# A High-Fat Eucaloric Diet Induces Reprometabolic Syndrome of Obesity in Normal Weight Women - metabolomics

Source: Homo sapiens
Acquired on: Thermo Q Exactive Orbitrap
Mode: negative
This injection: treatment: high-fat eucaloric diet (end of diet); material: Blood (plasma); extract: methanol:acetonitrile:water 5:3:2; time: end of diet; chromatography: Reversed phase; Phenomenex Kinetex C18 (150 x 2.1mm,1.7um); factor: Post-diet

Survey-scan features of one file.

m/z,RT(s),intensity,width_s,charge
222.066,112,2.6e5,4,-
323.039,112,2.4e5,5,-
174.055,112,2.2e5,4,-
381.103,112,2.2e5,4,-
353.071,112,2.2e5,4,-
134.957,112,2.2e5,2,-
329.047,112,2.1e5,5,-
389.068,112,1.9e5,3,-
436.989,112,1.9e5,3,-
364.061,112,1.7e5,4,-
100.039,112,1.6e5,47,-
163.079,112,1.5e5,4,-
162.019,112,1.4e5,4,-
380.051,112,1.2e5,4,-
435.020,112,1.2e5,4,-
269.212,112,1.2e5,10,-
482.262,112,1.1e5,2,-
249.116,112,9.9e4,5,-
263.132,112,9.7e4,5,-
355.029,112,9.6e4,4,-
198.931,112,9.5e4,6,-
426.999,112,9.3e4,4,-
383.061,112,9.1e4,4,-
378.996,112,9.0e4,4,-
99.044,112,8.6e4,8,-
262.059,112,8.6e4,5,-
423.028,112,8.4e4,3,-
347.047,112,8.1e4,5,-
192.911,112,7.8e4,7,-
304.071,112,7.2e4,5,-
315.182,112,6.9e4,4,-
263.056,112,6.9e4,5,-
327.094,112,6.8e4,2,-
445.010,112,6.2e4,3,-
137.023,112,5.5e4,8,-
195.139,112,5.3e4,4,-
337.010,112,4.7e4,3,-
156.894,112,4.4e4,4,-
276.053,112,3.2e5,4,1
152.967,112,3.0e5,4,-
129.055,112,3.0e5,25,-
115.039,112,2.8e5,25,-
521.119,112,1.9e5,3,-
383.007,112,1.7e5,4,-
71.271,112,1.6e5,4,-
74.775,112,1.5e5,4,-
383.193,112,9.1e4,2,-
571.096,112,9.0e4,3,-
389.014,112,7.9e4,3,-
65.141,112,7.6e4,4,-
397.076,112,7.4e4,3,-
369.045,112,7.2e4,2,-
80.024,112,5.8e4,10,-
383.045,112,5.5e4,2,-
211.025,112,5.3e4,4,-
378.242,112,4.7e4,3,-
357.014,112,2.3e5,5,1
76.968,112,2.3e5,4,-
134.957,112,2.1e5,2,-
505.233,112,1.9e5,2,-
185.154,112,1.6e5,8,-
243.071,112,1.4e5,3,-
517.270,112,1.3e5,2,-
269.069,112,1.1e5,3,-
142.050,112,1.1e5,6,-
397.022,112,8.0e4,4,-
66.643,112,7.2e4,4,-
118.029,112,6.1e4,4,-
289.077,112,5.6e4,3,-
281.089,112,4.1e5,3,-
425.131,112,2.8e5,3,1
223.064,112,2.0e5,3,-
219.041,112,1.7e5,2,-
282.084,112,1.1e5,3,-
537.238,112,1.0e5,2,-
243.079,112,1.0e5,4,-
337.055,112,9.2e4,5,-
794.432,112,8.9e4,4,-
127.039,112,8.7e4,20,-
489.147,112,7.8e4,2,-
289.084,112,6.6e4,4,-
303.093,112,6.5e4,4,-
357.004,112,4.4e4,2,-
135.044,113,1.2e5,5,-
324.094,113,1.1e5,4,-
85.028,113,1.0e5,20,-
268.073,113,9.3e4,3,-
105.018,113,8.3e4,9,-
203.056,113,8.0e4,3,-
303.101,113,7.7e4,4,-
107.037,113,5.1e4,11,-
158.988,113,4.3e4,3,-
321.174,113,1.7e5,2,-
222.071,113,1.5e5,4,-
276.058,113,1.5e5,3,-
279.049,113,9.4e4,3,-
156.998,113,8.4e4,14,-
343.995,113,7.3e4,14,-
323.078,113,6.7e4,4,-
102.018,113,5.6e4,2,-
313.239,113,4.6e4,4,-
248.080,113,4.2e5,3,2
279.164,113,4.0e5,2,-
136.891,113,3.1e5,8,-
299.113,113,2.7e5,4,-
144.110,113,2.2e5,6,-
182.988,113,2.2e5,4,-
619.289,113,1.8e5,2,-
116.932,113,1.6e5,13,-
275.169,113,1.5e5,3,-
595.290,113,8.5e4,1,-
74.989,113,7.6e4,13,-
303.073,113,7.2e4,3,-
255.160,113,6.2e4,10,-
131.070,113,6.0e4,1,-
194.103,113,5.1e4,5,-
122.974,113,5.1e4,16,-
205.073,113,4.6e4,4,-
125.054,113,4.2e4,2,-
134.024,114,3.4e5,3,-
243.160,114,2.2e5,4,-
551.254,114,2.0e5,2,-
595.495,114,9.8e4,9,-
780.416,114,9.5e4,4,-
132.922,114,7.5e4,13,-
323.170,114,6.8e4,2,-
185.082,114,6.2e4,3,-
581.366,114,5.7e4,5,-
116.961,114,4.5e4,2,-
291.200,114,3.9e5,2,1
118.931,114,2.1e5,13,-
211.046,114,1.8e5,2,-
379.157,114,9.2e4,1,-
183.012,114,7.1e4,4,-
166.040,114,1.2e5,2,-
241.039,114,1.1e5,3,-
449.256,114,8.5e4,7,-
169.086,114,7.9e4,15,-
612.262,114,7.8e4,7,-
526.316,114,6.3e4,5,-
353.201,115,4.4e5,2,-
223.028,115,1.1e5,3,-
479.284,115,5.9e4,1,-
108.005,115,5.9e4,7,-
256.192,115,4.5e4,3,-
178.941,115,4.4e4,3,-
172.040,115,3.1e5,3,-
299.260,115,8.8e4,10,-
81.044,115,7.7e4,13,-
155.070,115,6.9e4,15,-
173.046,115,6.6e4,3,-
261.026,115,5.8e4,3,-
80.024,115,5.1e4,4,-
241.181,115,4.8e4,3,-
111.044,115,3.8e4,3,-
138.019,115,3.2e5,5,-
253.094,115,2.1e5,6,-
397.227,115,1.8e5,2,-
215.010,115,7.3e4,34,-
156.920,115,6.8e4,7,-
217.025,115,5.1e4,2,-
119.024,115,4.8e4,4,-
232.925,115,4.5e4,5,-
161.913,115,4.4e4,2,-
100.932,116,3.5e5,10,-
144.922,116,2.2e5,9,-
115.919,116,1.2e5,13,-
323.190,116,8.8e4,2,-
101.932,116,4.3e4,4,-
452.279,116,2.6e5,5,-
313.115,116,2.6e5,5,-
305.216,116,1.7e5,2,-
271.229,116,1.5e5,10,-
201.149,116,1.5e5,5,-
156.066,116,1.3e5,4,-
229.181,116,1.2e5,3,-
480.309,116,1.1e5,7,-
136.039,116,9.3e4,4,-
441.253,116,7.5e4,1,-
127.075,116,7.1e4,9,-
393.172,116,6.6e4,2,-
305.161,116,6.6e4,7,-
792.540,116,6.4e4,4,-
329.197,116,5.3e4,3,-
524.300,116,4.6e4,3,-
137.023,116,4.4e4,2,-
349.205,116,4.2e4,3,-
165.091,116,4.4e5,4,1
568.363,116,3.6e5,17,1
556.326,116,3.5e5,6,1
786.530,116,3.4e5,8,1
834.530,116,3.4e5,6,1
778.560,116,3.0e5,17,-
162.099,116,2.5e5,5,-
810.530,116,2.3e5,7,1
151.039,116,2.0e5,2,-
608.319,116,1.6e5,8,1
622.335,116,1.6e5,6,-
720.898,116,1.3e5,2,2
297.244,116,1.1e5,7,-
